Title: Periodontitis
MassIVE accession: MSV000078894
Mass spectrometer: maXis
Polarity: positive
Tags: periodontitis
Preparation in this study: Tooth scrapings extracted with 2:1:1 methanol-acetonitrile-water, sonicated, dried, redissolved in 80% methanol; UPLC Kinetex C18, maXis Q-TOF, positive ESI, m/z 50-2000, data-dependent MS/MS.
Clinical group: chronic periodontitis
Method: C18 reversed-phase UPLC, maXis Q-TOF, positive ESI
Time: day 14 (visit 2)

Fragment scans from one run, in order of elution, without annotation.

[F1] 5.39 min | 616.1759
m/z  Abundance
110.0765  0.07
374.8125  0.08
377.3463  0.08
392.8464  0.07
446.8803  0.05
464.8677  0.06
495.4709  0.09
498.1549  0.15
499.1362  0.05
555.1642  0.13
556.1718  0.05
557.1664  0.41
558.1592  0.23
559.1773  0.05
579.7656  0.07
614.1882  0.09
616.1765  1.00

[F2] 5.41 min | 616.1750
m/z  Abundance
133.1048  0.03
341.2181  0.02
354.8836  0.02
392.8634  0.03
405.2941  0.03
410.8376  0.04
416.7787  0.03
424.8315  0.04
427.3315  0.03
437.1996  0.05
438.2056  0.02
442.2483  0.02
484.1732  0.03
496.1522  0.02
497.1572  0.02
498.1498  0.09
499.1446  0.07
500.1418  0.03
520.9644  0.03
528.1197  0.03
539.1465  0.03
541.2389  0.03
544.1489  0.06
555.1660  0.09
557.0540  0.02
557.1628  0.86
557.3027  0.03
558.1650  0.61
559.1756  0.09
560.1643  0.06
562.2477  0.02
598.1927  0.02
613.5352  0.02
614.1829  0.06
616.1758  1.00

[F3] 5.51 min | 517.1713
m/z  Abundance
105.1258  0.06
187.0202  0.05
195.0425  0.11
253.8831  0.05
313.8997  0.06
315.9893  0.05
318.8734  0.05
333.1492  0.06
341.8589  0.06
345.1651  0.06
382.8050  0.06
388.7852  0.05
396.1920  0.06
397.1902  0.05
409.8402  0.07
410.1581  0.05
421.2120  0.06
423.1913  0.07
429.5052  0.05
437.1908  0.11
438.1923  0.09
445.8299  0.08
450.8999  0.06
451.8436  0.05
454.9587  0.05
458.8120  0.05
460.4727  0.05
465.8225  0.06
474.8204  0.08
489.4777  0.05
492.8051  0.06
495.1565  0.07
498.5013  0.15
507.4977  0.14
515.4214  0.06
517.1689  1.00

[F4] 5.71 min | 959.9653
m/z  Abundance
110.0744  0.07
123.0792  0.09
278.8639  0.06
311.1242  0.06
331.1378  0.05
340.1907  0.06
424.8335  0.07
591.7017  0.06
794.7844  0.06
802.2303  0.05
867.4996  0.08
895.6107  0.06
915.4185  0.06
957.9948  0.05
959.9656  1.00

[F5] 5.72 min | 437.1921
m/z  Abundance
109.1006  0.04
136.9259  0.07
155.0117  0.04
209.2142  0.04
216.0637  0.05
268.2666  0.10
269.2771  0.04
299.2579  0.72
299.8974  0.05
300.2644  0.12
304.1288  0.04
309.8997  0.05
318.9031  0.04
337.1090  0.07
338.1114  0.04
352.8901  0.04
357.0832  0.04
365.8515  0.04
367.1547  0.04
368.8855  0.05
377.1832  0.03
378.8710  0.09
379.2318  0.12
391.1565  0.05
396.8270  0.05
396.8808  0.10
412.8655  0.03
414.1634  0.10
414.3993  0.05
414.8880  0.09
416.8604  0.04
422.2682  0.16
423.2761  0.04
434.8470  0.04
435.1924  0.05
437.1931  1.00

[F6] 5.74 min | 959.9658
m/z  Abundance
120.0795  0.08
136.0736  0.06
142.9413  0.05
311.1239  0.09
423.1800  0.06
429.8146  0.05
437.1909  0.04
441.2119  0.05
448.0539  0.06
449.8152  0.07
464.8132  0.04
732.6447  0.07
808.3022  0.06
957.9813  0.05
959.9687  1.00

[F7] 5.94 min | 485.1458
m/z  Abundance
135.0873  0.08
184.0777  0.10
220.9848  0.10
314.8532  0.27
320.0302  0.07
329.8906  0.07
332.8660  0.14
332.9426  0.07
344.8378  0.08
349.2712  0.07
350.8737  0.10
355.8806  0.08
363.7987  0.07
368.8879  0.24
369.3845  0.06
369.8877  0.08
374.8268  0.11
375.8188  0.10
380.9709  0.08
386.8895  0.08
388.8867  0.10
392.8342  0.39
410.8414  0.33
412.0144  0.07
428.8512  0.39
429.8462  0.12
445.8158  0.07
446.8625  0.39
447.8710  0.20
458.8102  0.10
463.8033  0.07
464.8708  0.29
465.8013  0.07
466.4969  0.09
483.3435  0.10
485.1465  1.00

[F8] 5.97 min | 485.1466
m/z  Abundance
48.9214  0.03
107.0883  0.03
160.9815  0.04
282.9001  0.04
314.8561  0.13
320.3348  0.04
332.8660  0.08
333.8555  0.07
340.1661  0.03
350.8764  0.16
351.8666  0.04
357.8562  0.05
368.8849  0.12
374.8190  0.09
374.9062  0.04
380.3694  0.03
392.8317  0.17
400.8769  0.05
410.8425  0.25
419.8499  0.03
427.8350  0.04
428.8532  0.28
429.3469  0.03
429.5129  0.04
429.8521  0.06
430.8382  0.04
432.9619  0.04
436.3757  0.04
438.7995  0.04
445.3558  0.03
446.8656  0.18
447.8677  0.05
462.9942  0.03
464.8734  0.10
482.8832  0.04
485.1453  1.00

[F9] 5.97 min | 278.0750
m/z  Abundance
114.9682  0.07
134.9409  0.09
137.9382  0.09
152.9509  0.10
154.9381  0.10
162.9389  0.05
176.9142  0.05
180.9450  0.13
198.9298  0.26
198.9583  0.12
199.9281  0.05
202.9543  0.08
216.9424  0.57
217.9423  0.09
218.9387  0.07
219.1131  0.06
226.2059  0.07
230.9171  0.06
232.9438  0.07
234.9510  1.00
235.9523  0.20
236.9510  0.17
239.9597  0.15
241.1307  0.06
243.9131  0.05
251.0485  0.05
252.2370  0.07
252.9631  0.26
257.9691  0.13
258.9662  0.09
259.9682  0.06
263.8989  0.07
269.0774  0.05
275.0109  0.10
275.9807  0.08
278.0743  0.16

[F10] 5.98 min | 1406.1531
m/z  Abundance
485.1461  1.00
486.1498  0.20
487.1665  0.04
943.9852  0.10
944.9953  0.04

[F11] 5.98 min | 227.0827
m/z  Abundance
97.9037  0.07
102.0193  0.07
104.9635  0.06
109.1105  0.07
120.9533  0.06
134.9406  0.07
138.9649  0.34
139.0804  0.07
146.0370  0.07
148.9522  0.12
156.9762  0.19
157.1059  0.12
164.9233  0.07
166.9590  0.30
167.9589  0.11
169.0524  0.06
173.9350  0.10
174.9852  0.33
175.9382  0.07
182.9347  0.07
182.9603  0.07
184.9688  1.00
185.9644  0.06
187.0201  0.07
187.9321  0.07
188.7893  0.07
191.9404  0.06
192.1266  0.07
200.9461  0.12
201.9461  0.07
202.9484  0.07
203.9805  0.10
207.9884  0.08
209.9599  0.07
212.1527  0.07
212.9355  0.07

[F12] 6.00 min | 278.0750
m/z  Abundance
134.9404  0.08
136.9311  0.10
142.9843  0.08
156.1808  0.07
162.9376  0.05
180.9489  0.19
193.9407  0.06
194.9144  0.05
198.9297  0.32
199.9299  0.07
212.9182  0.05
216.9429  0.31
216.9747  0.09
217.9431  0.05
218.9390  0.11
219.9200  0.07
221.2214  0.06
221.9193  0.05
228.9382  0.07
234.9519  1.00
235.1680  0.07
235.9499  0.09
236.9530  0.19
243.1671  0.07
252.9615  0.21
253.9623  0.19
254.0628  0.06
254.9509  0.06
257.9656  0.33
258.9262  0.09
260.0571  0.08
269.0647  0.04
271.9140  0.08
278.0719  0.05

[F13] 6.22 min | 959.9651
m/z  Abundance
118.9881  0.05
129.1069  0.05
173.0615  0.05
328.6851  0.06
577.2974  0.06
606.2345  0.05
635.6786  0.05
722.3624  0.06
723.1858  0.06
796.6693  0.06
959.9623  1.00

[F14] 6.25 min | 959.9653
m/z  Abundance
136.0768  0.05
214.1470  0.06
728.6294  0.06
775.9527  0.06
786.1123  0.06
946.5393  0.06
957.9665  0.06
959.9616  1.00

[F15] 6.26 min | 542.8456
m/z  Abundance
95.0091  0.12
150.9697  0.06
174.0254  0.07
309.1809  0.06
341.9324  0.07
360.8950  0.07
368.8903  0.05
375.8124  0.10
392.8140  0.05
410.8183  0.07
428.8586  0.09
430.8542  0.05
433.9393  0.09
441.8330  0.07
442.4971  0.05
451.4848  0.09
454.9335  0.13
456.9843  0.07
462.2411  0.08
465.8765  0.08
468.4658  0.07
468.8619  0.10
480.4793  0.09
480.9916  0.05
489.4793  0.11
498.4961  0.50
498.9922  0.20
501.0125  0.06
507.4987  1.00
508.0066  0.13
508.5143  0.12
510.0120  0.09
510.4962  0.05
511.3953  0.07
516.5009  0.06
534.2894  0.07

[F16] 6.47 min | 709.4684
m/z  Abundance
120.0883  0.08
521.2603  0.08
565.8538  0.08
572.7653  0.09
594.7443  0.05
644.1910  0.08
709.4722  1.00

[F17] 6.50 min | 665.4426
m/z  Abundance
175.0582  0.04
205.0926  0.04
289.1582  0.03
340.0634  0.04
381.8175  0.04
449.1949  0.13
450.1955  0.03
458.1416  0.04
474.8668  0.04
487.8438  0.04
494.7855  0.03
509.1605  0.03
522.8278  0.05
548.7858  0.04
554.0706  0.04
561.9813  0.04
566.8055  0.03
567.8118  0.03
567.8566  0.04
590.7531  0.09
595.7844  0.05
608.7422  0.03
622.2403  0.03
633.3745  0.04
665.4467  1.00

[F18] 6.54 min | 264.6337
m/z  Abundance
98.9849  0.19
118.9222  0.27
128.9410  0.07
134.9386  0.05
136.9301  1.00
152.0627  0.07
152.9551  0.07
154.9415  0.50
162.9390  0.10
172.9537  0.09
174.9517  0.17
176.9233  0.08
177.9681  0.05
180.9420  0.12
182.9033  0.07
186.9321  0.09
190.9587  0.07
192.9568  0.19
202.9308  0.07
203.9112  0.08
210.9675  0.27
212.9237  0.08
212.9861  0.06
213.9422  0.11
221.1383  0.09
221.9282  0.07
223.9527  0.08
226.9282  0.08
228.9745  0.24
230.9341  0.22
230.9839  0.07
232.9278  0.10
241.9341  0.08
252.9263  0.05
260.9619  0.07
261.9426  0.07

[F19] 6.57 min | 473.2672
m/z  Abundance
172.1167  0.16
195.0115  0.19
313.2701  1.00
344.7658  0.14
350.8593  0.23
351.1369  0.20
352.8722  0.10
353.2640  0.20
368.8642  0.15
369.1311  0.23
380.1904  0.14
385.6658  0.14
387.1595  0.35
387.8442  0.13
405.1523  0.32
410.1634  0.26
411.1791  0.12
414.8506  0.11
415.2164  0.15
416.2293  0.10
422.8494  0.14
423.1783  0.13
423.9997  0.18
424.8519  0.16
428.1753  0.35
430.0695  0.13
430.3847  0.13
431.1753  0.11
433.2322  0.75
433.3453  0.13
435.4476  0.15
442.7452  0.22
446.1938  0.10
449.1809  0.10
450.8337  0.11
467.2130  0.11

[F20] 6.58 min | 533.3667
m/z  Abundance
152.9967  0.07
192.9533  0.08
217.7562  0.11
271.9167  0.10
282.2879  0.10
388.1925  0.08
389.8770  0.09
392.8004  0.07
395.8393  0.09
405.2200  0.09
406.8432  0.07
438.1492  0.09
452.7932  0.09
457.4601  0.10
458.8312  0.06
468.8313  0.08
471.1998  0.06
485.2580  0.09
493.2391  0.06
494.8102  0.07
508.5148  0.08
508.8172  0.07
511.0048  0.08
511.5068  0.06
520.0115  0.10
531.3315  0.08
531.5142  0.08
533.3636  1.00

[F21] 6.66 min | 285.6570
m/z  Abundance
112.9884  0.48
130.0251  0.28
179.0645  0.27
180.9616  0.36
184.0734  0.67
192.9607  0.35
194.9624  0.38
198.9353  0.25
201.0860  0.24
210.9673  0.40
214.0222  0.28
215.8909  0.24
224.8876  0.28
226.9279  0.67
233.9015  0.31
234.9101  0.28
234.9523  0.39
235.9034  0.30
244.9377  0.39
247.1401  0.27
247.2464  0.46
250.9246  0.24
251.9142  0.49
253.9201  0.45
254.0298  0.24
258.0756  0.28
260.9093  0.55
261.9129  0.53
262.9453  0.42
267.9521  0.24
268.1482  0.25
268.9156  0.73
269.9182  1.00
277.1559  0.80
278.9901  0.27

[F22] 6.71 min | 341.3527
m/z  Abundance
184.9587  0.08
232.8587  0.08
234.9102  0.07
243.8620  0.09
252.9223  0.08
256.2575  0.13
258.9060  0.07
258.9452  0.08
266.8513  0.07
267.9132  0.08
269.8909  0.08
271.8760  0.06
276.9207  0.06
278.9003  0.08
288.0745  0.08
289.9143  0.07
290.9092  0.07
295.1941  0.09
297.9007  0.19
299.8997  0.13
302.0312  0.07
304.8783  0.09
305.2610  0.08
307.8794  0.08
311.8958  0.09
313.2015  0.12
314.8796  0.07
319.8749  0.07
320.8794  0.10
320.9278  0.08
321.8883  0.10
323.8984  0.07
324.3251  0.08
332.3883  0.08
339.2396  0.06
341.3537  1.00

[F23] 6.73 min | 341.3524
m/z  Abundance
123.1138  0.05
136.9342  0.07
164.0311  0.05
178.9395  0.05
222.8845  0.06
231.9402  0.05
234.9208  0.08
239.2457  0.09
252.9256  0.11
253.9327  0.05
256.2628  0.07
256.8749  0.05
259.1471  0.05
262.9333  0.05
263.9163  0.05
278.9236  0.06
281.9178  0.05
291.9080  0.05
295.2440  0.05
297.8840  0.05
297.9315  0.05
298.9084  0.08
299.9016  0.07
300.8953  0.09
306.1581  0.05
312.3897  0.05
312.8890  0.09
321.8714  0.06
322.8834  0.05
324.3216  0.14
326.3781  0.05
329.8888  0.18
330.8875  0.05
331.2227  0.08
339.2986  0.08
341.3522  1.00

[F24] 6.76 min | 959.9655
m/z  Abundance
120.0833  0.06
129.1019  0.03
240.1280  0.04
269.8420  0.04
444.6970  0.04
805.3370  0.04
819.7526  0.05
820.8804  0.04
957.9783  0.03
959.9653  1.00

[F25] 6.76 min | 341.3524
m/z  Abundance
154.9678  0.06
182.9951  0.06
212.9035  0.06
252.8722  0.06
256.2723  0.05
261.9235  0.06
262.9318  0.07
274.9152  0.04
285.8714  0.06
290.8989  0.04
291.9097  0.04
293.9022  0.05
297.8949  0.14
303.3773  0.06
310.8877  0.05
313.2075  0.07
313.8824  0.06
316.2249  0.07
318.8734  0.06
320.8801  0.06
321.8770  0.05
324.3291  0.10
325.3210  0.07
330.8881  0.06
331.1999  0.05
339.2802  0.05
341.3527  1.00

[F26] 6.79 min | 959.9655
m/z  Abundance
217.1463  0.05
229.1215  0.08
306.6940  0.05
312.2354  0.05
401.6692  0.05
424.4935  0.03
507.5034  0.05
509.6830  0.05
522.7908  0.05
666.2823  0.06
917.0616  0.04
957.9882  0.07
959.9654  1.00

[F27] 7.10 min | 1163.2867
m/z  Abundance
126.0602  0.02
239.1134  0.02
242.2852  1.00
243.2894  0.16
463.2889  0.03
922.0016  0.22
923.0075  0.04
954.9333  0.03

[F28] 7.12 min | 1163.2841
m/z  Abundance
242.2838  1.00
243.2902  0.31
244.2889  0.05
922.0067  0.20
923.0139  0.04
1102.3206  0.09

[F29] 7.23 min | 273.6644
m/z  Abundance
136.9520  0.06
158.9310  0.05
162.9383  0.07
176.9339  0.08
180.9461  0.13
184.0740  0.05
186.9221  0.07
190.9430  0.06
198.9296  0.26
199.9391  0.07
203.9111  0.06
206.8993  0.06
214.9217  0.08
216.9396  0.17
217.9421  0.09
224.8909  0.06
228.9789  0.05
230.9335  0.16
232.9340  0.05
234.9524  1.00
235.9528  0.10
240.1404  0.07
242.1198  0.06
242.8987  0.07
244.9243  0.06
248.9021  0.06
250.9381  0.08
251.9022  0.07
252.9613  0.38
257.9697  0.29
260.9127  0.11
261.9685  0.07
262.9339  0.07
269.9111  0.09
271.3369  0.07
271.9094  0.05

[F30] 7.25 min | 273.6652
m/z  Abundance
107.0945  0.07
112.0844  0.07
136.9336  0.06
162.9417  0.05
176.9419  0.09
180.9523  0.09
184.0714  0.09
192.9613  0.06
194.9127  0.05
198.9308  0.25
198.9599  0.06
208.9597  0.06
210.1184  0.08
210.9755  0.12
214.9087  0.08
216.9423  0.66
228.1158  0.11
230.9308  0.05
232.9278  0.13
234.9522  1.00
235.9508  0.10
244.1479  0.07
252.9603  0.26
253.9563  0.05
257.9678  0.20
258.9234  0.06
258.9626  0.12
260.9171  0.09
261.9349  0.06
269.9301  0.07
270.9171  0.11

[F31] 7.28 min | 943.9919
m/z  Abundance
415.2334  0.08
741.2776  0.08
941.5157  0.13
943.9911  1.00

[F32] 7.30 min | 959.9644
m/z  Abundance
199.0967  0.04
442.4644  0.06
650.0181  0.04
772.0245  0.06
892.9017  0.04
957.9659  0.07
958.3106  0.06
959.9658  1.00

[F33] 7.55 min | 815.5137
m/z  Abundance
110.0701  0.08
136.0821  0.04
184.0734  0.11
350.8820  0.06
459.9648  0.05
598.2402  0.05
639.2759  0.03
654.7979  0.05
751.6331  0.05
781.3312  0.03
815.5102  1.00

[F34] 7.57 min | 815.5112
m/z  Abundance
120.0860  0.04
121.1038  0.05
184.0723  0.05
337.2016  0.04
474.2343  0.04
547.8572  0.04
699.9830  0.04
729.3976  0.05
746.1978  0.03
815.5121  1.00

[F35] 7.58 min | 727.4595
m/z  Abundance
575.8555  0.08
633.8250  0.08
642.3567  0.06
668.8779  0.07
686.7162  0.05
727.4551  1.00

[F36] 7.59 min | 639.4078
m/z  Abundance
200.1037  0.07
335.0056  0.06
373.0244  0.10
376.8829  0.09
428.8444  0.14
446.8649  0.15
464.8677  0.12
465.8715  0.07
466.8656  0.11
466.9221  0.09
475.7990  0.08
477.2217  0.10
495.2548  0.06
502.2357  0.08
514.6974  0.08
581.7546  0.15
637.3262  0.14
639.4041  1.00

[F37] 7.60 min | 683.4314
m/z  Abundance
136.0752  0.04
214.1226  0.03
230.1050  0.03
237.9543  0.04
253.1633  0.04
335.0287  0.04
414.8976  0.04
477.2329  0.05
514.6839  0.04
520.2891  0.04
560.7675  0.03
639.2704  0.04
655.9135  0.04
683.4356  1.00

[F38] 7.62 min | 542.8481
m/z  Abundance
321.9278  0.12
332.8673  0.06
341.8922  0.09
350.9754  0.11
368.8878  0.11
374.8203  0.11
392.8308  0.10
420.8572  0.08
429.8524  0.06
442.4772  0.06
446.8559  0.09
449.8662  0.08
457.9586  0.09
464.8675  0.07
480.4801  0.11
480.9807  0.11
482.8808  0.10
484.7639  0.08
486.8152  0.08
489.4835  0.16
490.0623  0.07
491.7919  0.09
495.2940  0.08
498.4895  1.00
498.9946  0.23
499.5053  0.08
500.4880  0.06
501.0026  0.06
507.4963  0.82
508.0083  0.17
508.4753  0.08
510.0085  0.06
516.4991  0.06
519.0103  0.10
539.5953  0.06
541.3231  0.06

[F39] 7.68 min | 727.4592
m/z  Abundance
184.0789  0.01
214.1160  0.01
244.1331  0.01
271.1619  0.01
287.1505  0.01
323.3851  0.01
408.1924  0.01
419.1791  0.01
419.2393  0.01
442.8034  0.01
443.2053  0.01
448.4456  0.01
468.2378  0.01
503.7698  0.01
520.1391  0.01
553.5482  0.01
597.9827  0.01
601.3022  0.01
641.3411  0.01
642.3428  0.01
647.2631  0.01
655.3582  0.01
704.7192  0.01
716.2661  0.01
723.4960  0.01
724.4913  0.01
724.6478  0.01
727.4595  1.00

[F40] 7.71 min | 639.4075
m/z  Abundance
200.1018  0.03
204.9131  0.02
275.1435  0.02
350.8705  0.01
368.8914  0.01
411.8325  0.02
428.8432  0.01
431.1841  0.02
446.8578  0.01
464.8750  0.02
497.8307  0.01
553.2906  0.03
562.7285  0.01
639.4061  1.00
